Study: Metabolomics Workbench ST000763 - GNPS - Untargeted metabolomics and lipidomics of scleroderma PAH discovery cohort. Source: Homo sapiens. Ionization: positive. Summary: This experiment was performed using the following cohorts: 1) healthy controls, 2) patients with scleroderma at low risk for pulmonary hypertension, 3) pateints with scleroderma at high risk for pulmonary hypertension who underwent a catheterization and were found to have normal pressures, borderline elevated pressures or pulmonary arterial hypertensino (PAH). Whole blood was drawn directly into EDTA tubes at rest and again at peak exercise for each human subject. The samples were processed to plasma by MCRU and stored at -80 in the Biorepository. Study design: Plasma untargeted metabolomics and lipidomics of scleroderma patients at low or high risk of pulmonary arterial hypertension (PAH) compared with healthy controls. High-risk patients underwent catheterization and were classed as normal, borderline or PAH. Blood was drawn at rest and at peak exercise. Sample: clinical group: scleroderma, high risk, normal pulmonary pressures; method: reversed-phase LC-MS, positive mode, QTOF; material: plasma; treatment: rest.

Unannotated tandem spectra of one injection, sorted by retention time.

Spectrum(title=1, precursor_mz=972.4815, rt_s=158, mz=[525.1785, 581.2414, 637.3038, 638.3090, 654.3306, 655.3354, 972.4785], h=[2, 15, 100, 9, 31, 2, 22])

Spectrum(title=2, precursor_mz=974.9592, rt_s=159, mz=[581.2403, 637.3040, 638.3088, 639.3137, 640.3168, 654.3297, 655.3383, 659.2863, 660.2903, 966.4430, 974.9576], h=[13, 100, 14, 6, 3, 18, 3, 72, 6, 4, 67])

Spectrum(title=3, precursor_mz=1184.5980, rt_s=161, mz=[119.0847, 397.1987, 411.1827, 531.2733, 548.3002, 637.3044, 654.3273, 1184.5957], h=[2, 5, 3, 100, 6, 20, 7, 57])

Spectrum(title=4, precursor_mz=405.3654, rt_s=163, mz=[59.0628, 84.0829, 88.1140, 102.1288, 149.0269, 237.1719, 241.0274, 262.1213, 279.2193, 280.1692, 322.1009, 322.1823, 322.2207, 347.2187, 347.2285, 387.3405, 388.1768, 405.3681], h=[26, 1, 2, 2, 2, 3, 1, 2, 3, 2, 2, 2, 10, 3, 3, 4, 2, 100])

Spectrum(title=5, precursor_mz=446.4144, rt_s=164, mz=[83.0865, 100.1128, 165.0913, 321.2069, 326.2105, 363.1946, 363.2109, 363.2479, 397.2912, 405.3215, 411.2918, 411.3190, 428.2948, 428.3513, 429.3153, 429.3468, 429.3721, 446.4199], h=[3, 39, 3, 1, 2, 2, 1, 2, 3, 2, 1, 2, 1, 3, 3, 3, 2, 100])

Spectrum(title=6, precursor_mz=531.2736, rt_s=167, mz=[91.0559, 117.0706, 119.0863, 133.0651, 135.0812, 235.1478, 243.1009, 263.1273, 307.1178, 397.2014, 411.1805, 531.2739], h=[1, 1, 51, 11, 1, 2, 2, 10, 4, 11, 7, 100])

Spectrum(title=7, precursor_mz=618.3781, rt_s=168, mz=[88.0767, 88.1134, 119.0859, 133.0659, 263.1262, 397.1967, 411.1801, 500.1582, 531.2726, 545.1546, 559.1689, 618.3698], h=[5, 36, 4, 1, 2, 3, 1, 2, 24, 1, 10, 100])

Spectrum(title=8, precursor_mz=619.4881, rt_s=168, mz=[88.0774, 88.1134, 89.1164, 119.0869, 339.2496, 531.2736, 532.2774, 619.4892], h=[1, 7, 1, 1, 10, 1, 4, 100])

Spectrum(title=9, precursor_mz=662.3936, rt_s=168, mz=[88.1130, 132.1077, 184.0724, 242.2800, 256.2979, 377.0937, 433.1507, 521.3803, 558.1476, 558.1757, 602.2477, 616.1635, 617.1816, 644.3590, 662.3909], h=[13, 1, 2, 1, 1, 2, 4, 2, 1, 1, 2, 2, 40, 2, 100])

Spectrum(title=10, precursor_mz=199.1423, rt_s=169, mz=[57.9367, 74.0304, 74.0991, 98.9611, 98.9809, 112.0754, 115.0432, 116.0742, 116.9464, 126.9728, 127.0794, 129.1033, 157.0933, 157.1015, 157.9740, 158.0172, 163.1511, 181.0935], h=[15, 10, 16, 28, 52, 17, 39, 13, 9, 9, 18, 9, 20, 50, 100, 5, 10, 22])

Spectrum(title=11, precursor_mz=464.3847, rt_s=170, mz=[74.0963, 86.0947, 88.1146, 125.0032, 171.1318, 184.0713, 341.0178, 343.0128, 343.0342, 377.2124, 381.2094, 447.1058, 447.3499, 464.3828], h=[4, 1, 2, 3, 1, 13, 2, 1, 2, 2, 1, 3, 1, 100])

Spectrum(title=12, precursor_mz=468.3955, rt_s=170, mz=[89.0614, 133.0849, 283.1761, 294.3134, 295.3135, 296.3180, 391.3660, 397.3307, 405.3776, 415.3524, 425.2885, 433.3731, 450.3297, 451.3464, 451.3727, 451.3915, 466.8337, 468.3919], h=[5, 9, 42, 14, 8, 13, 7, 7, 15, 39, 6, 20, 14, 6, 24, 5, 5, 100])
